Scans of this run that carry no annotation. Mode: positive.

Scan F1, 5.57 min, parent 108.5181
105.0151	100
96.0074	56
89.9483	67
87.0054	83

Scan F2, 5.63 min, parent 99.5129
97.0086	100
96.0106	39
95.9884	20
87.0057	15
78.9993	25

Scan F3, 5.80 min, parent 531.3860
531.3884	100
520.0311	5
495.0361	6
489.7510	5
480.8664	5
467.7079	5
465.6974	6
463.5043	4
460.7789	5
449.9394	7
426.7053	5
421.1310	4
419.7957	6
418.7724	5
403.0349	7
390.8764	5
359.8521	5
356.8466	8
328.1981	5
319.7463	7
316.8718	4
313.2071	5
290.1507	5
286.9641	4
284.8542	7
217.0850	5
212.8716	7
201.0968	5

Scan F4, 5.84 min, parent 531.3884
531.3841	100
522.6826	6
502.8657	7
483.2383	10
475.3448	6
469.3360	7
468.8297	5
468.0769	6
442.8151	10
439.2315	6
434.9829	5
420.8384	6
414.9444	9
384.7369	6
370.2434	7
340.9794	7
331.2230	5
329.8414	10
328.3593	7
327.1827	6
325.0043	10
314.8185	8
289.0000	8
288.8826	7
271.9272	6
243.0287	9
186.9626	9
91.9624	6

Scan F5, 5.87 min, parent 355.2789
355.2836	100
353.2052	13
345.8586	10
343.7847	16
337.8142	11
337.2721	11
334.4115	12
332.7961	11
332.7168	12
331.3056	15
303.9916	11
289.8371	10
264.2213	11
245.2262	10
245.0379	11
238.9322	9
223.1120	11
223.0336	14
194.1617	11
193.1611	14
165.1669	12
147.0815	10
138.0647	12
133.0995	11
115.9640	16
115.0596	9
95.0171	13
74.9403	12

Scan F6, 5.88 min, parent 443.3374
443.3378	100
441.2969	6
434.8355	6
433.3452	7
399.0247	5
397.8535	5
396.9281	5
389.2077	5
387.8872	16
382.9669	6
372.3117	6
368.7663	5
360.1266	6
344.7896	5
297.7932	5
283.2912	7
266.8336	5
264.8069	5
252.8249	5
250.8838	5
238.9082	5
213.8599	5
198.8514	6
198.0428	8
194.9043	8
187.8361	5
166.9847	5
127.1138	5

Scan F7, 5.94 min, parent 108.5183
98.9496	31
98.0133	78
96.0097	40
95.0120	78
87.0051	100
86.0065	22

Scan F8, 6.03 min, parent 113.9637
113.9649	71
112.0117	38
111.0147	37
109.0134	49
108.9573	66
108.0143	50
100.9433	25
100.0075	78
99.1223	49
99.0062	100
97.0081	41
96.0824	35
92.9476	41
90.9487	75
90.0002	41
80.9955	60
74.9357	37

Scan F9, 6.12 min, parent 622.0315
622.0297	100
620.3681	12
619.3583	8
597.3935	8
567.2743	10
558.0024	10
552.7178	10
539.9916	12
539.6994	10
528.7915	8
518.8292	7
492.9803	8
485.7719	7
475.1307	7
463.5098	10
435.0198	8
413.7935	14
405.8452	7
405.1045	9
370.9542	7
349.9669	10
297.7846	7
279.0077	7
271.9352	7
268.9855	10
226.9738	10
223.0038	9
113.0160	7

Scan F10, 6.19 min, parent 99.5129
98.0118	38
97.0300	15
97.0087	100
88.0232	15
88.0073	16
87.0020	13

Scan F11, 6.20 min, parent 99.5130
97.0109	100
96.0114	35
88.0033	20

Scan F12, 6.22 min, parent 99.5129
98.0056	9
97.0112	100
96.9628	18
96.0128	16
93.0026	16
89.0039	11
88.0233	16
88.0038	25
87.0054	19
77.9977	13

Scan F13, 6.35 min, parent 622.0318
622.0292	100
619.3786	12
618.7514	5
603.0331	5
597.0367	7
592.7585	10
571.9072	7
549.2250	9
543.6130	5
526.9316	6
477.9955	5
467.7350	6
429.7863	5
424.1848	6
413.9814	9
407.0441	6
382.7116	6
350.4184	6
329.9518	7
289.9282	6
275.8279	5
271.9599	7
270.9359	5
229.9247	6
212.9092	6
165.0433	8
163.0738	5
108.0866	6

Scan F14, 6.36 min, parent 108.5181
99.0142	17
98.0166	44
95.0053	23
87.0052	100
86.0074	22

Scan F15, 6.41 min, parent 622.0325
622.0275	100
620.3710	12
619.3953	12
619.3495	20
585.1826	12
576.3162	10
575.8190	14
573.7620	10
565.3917	10
564.9317	11
557.6660	10
540.5220	11
533.6753	10
503.7012	10
477.9867	15
474.7178	10
419.0405	13
408.9402	10
393.9672	20
392.9181	11
373.9676	10
351.9588	14
326.9773	11
305.7327	14
269.9897	12
245.9347	17
187.9910	11
186.9720	11

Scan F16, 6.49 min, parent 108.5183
104.2137	8
99.5097	9
98.5129	100
98.0115	10
97.5139	24
96.0141	10

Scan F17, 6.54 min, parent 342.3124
338.1507	5
321.9353	5
311.6973	6
311.3459	6
301.2603	5
283.2816	44
282.2799	100
282.2459	12
280.8991	5
265.2517	18
248.8855	5
248.2380	6
244.8889	5
243.8825	6
170.1503	4
162.9097	15
161.0496	5
155.1478	5
153.1302	6
140.1496	5
139.1135	9
135.0932	6
128.9173	6
128.1097	5
125.0990	6
119.0861	7
111.1146	5
95.0882	9

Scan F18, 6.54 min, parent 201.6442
199.1422	98
190.1454	100
188.1295	65
184.1819	63
183.1132	50
159.9486	63
159.0314	50
156.9654	40
151.9465	68
140.9783	55
139.9888	58
134.9646	43
118.0770	58

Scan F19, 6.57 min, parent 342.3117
338.2135	7
335.8728	10
333.1950	8
303.1963	8
298.9103	9
294.8195	8
283.2845	24
282.2762	100
280.8848	14
269.1246	8
251.0363	10
242.0186	9
226.8648	6
212.9116	9
210.9253	10
204.9022	9
151.9426	10
128.1066	5
123.1190	10
111.1120	13
100.0777	10
97.0991	11

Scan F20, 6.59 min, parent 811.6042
811.5976	12
808.5747	7
807.5760	14
185.0775	13
184.0738	100
124.9994	3

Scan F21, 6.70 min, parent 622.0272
622.0322	100
562.9832	7
549.7398	8
531.8843	7
528.8241	10
472.8551	8
456.7895	7
431.8980	8
402.7390	8
393.9733	9
376.7936	8
348.7672	7
338.1649	8
337.2089	12
337.1036	7
334.7972	9
332.9341	8
329.9623	8
306.9295	7
287.9416	8
271.0155	7
267.0848	8
245.9391	7
241.9439	8
232.0603	7
228.9127	9
226.9766	7
155.0658	10

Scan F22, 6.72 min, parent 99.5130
97.0097	100
96.0105	50
89.0033	21
88.0237	19
88.0037	19
87.0047	26
78.0001	18
75.9223	11

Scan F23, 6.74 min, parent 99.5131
98.0070	49
97.0284	36
97.0085	100
96.0092	25
90.9467	9
88.0268	11
88.0071	35
87.0046	17
74.9369	6

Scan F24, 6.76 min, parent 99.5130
98.0047	20
97.1156	27
97.0095	100
96.0108	29
89.0021	30
88.0047	79
87.0036	41

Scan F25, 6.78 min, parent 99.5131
97.0107	100
96.0116	37
95.9931	21
89.1056	9
88.0066	19

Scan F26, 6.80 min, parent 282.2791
282.2755	100
279.9094	17
264.2400	15
261.8987	17
259.9207	15
257.8975	10
241.0715	10
237.8764	10
235.1804	11
234.9311	12
226.8988	10
216.9304	14
215.8880	15
207.8822	11
192.9192	10
192.8889	10
189.1671	14
184.1424	9
174.9534	11
165.1254	25
149.1188	10
140.9604	13
135.1169	10
115.1138	10
111.0850	14
109.1031	38
98.0722	12
97.0986	15

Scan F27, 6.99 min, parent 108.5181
98.0156	100
97.9516	21
97.0165	45
89.0107	52
87.0059	56
82.0143	32

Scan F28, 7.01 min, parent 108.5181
108.5192	27
104.5181	12
99.6525	11
99.5149	15
98.5115	100
97.6794	4
96.0090	33
95.5104	20
90.5057	10
89.5073	9
87.0074	47

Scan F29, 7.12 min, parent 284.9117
283.2930	19
274.8997	24
269.9149	23
265.2112	29
262.8985	24
261.8953	100
260.8869	17
258.8130	20
244.9000	17
243.8787	20
242.2539	29
240.8724	19
238.8791	27
236.8711	20
233.9016	37
230.0846	35
228.8961	58
228.8579	23
221.8698	18
210.8871	45
208.8798	19
202.9108	27
195.1213	20
192.8763	17
170.8813	18
123.1158	23
116.9710	23
88.0757	21

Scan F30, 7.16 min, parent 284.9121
283.2511	23
281.9007	44
281.8452	27
279.8997	77
279.8579	30
261.8966	100
260.8962	41
259.8934	32
257.9134	23
256.8974	22
254.8943	27
251.9088	36
243.8809	30
242.2479	20
242.2253	26
240.9159	23
236.8834	35
233.8980	42
231.8981	20
218.9377	20
215.8900	23
210.8830	51
208.8849	23
193.1492	23
185.1516	24
157.8604	23
117.9613	20
116.9772	19

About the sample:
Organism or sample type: Mus musculus
Instrument: Bruker impact HD (Q-TOF)
Time: embryonic day 17.5
Material: serum
Title: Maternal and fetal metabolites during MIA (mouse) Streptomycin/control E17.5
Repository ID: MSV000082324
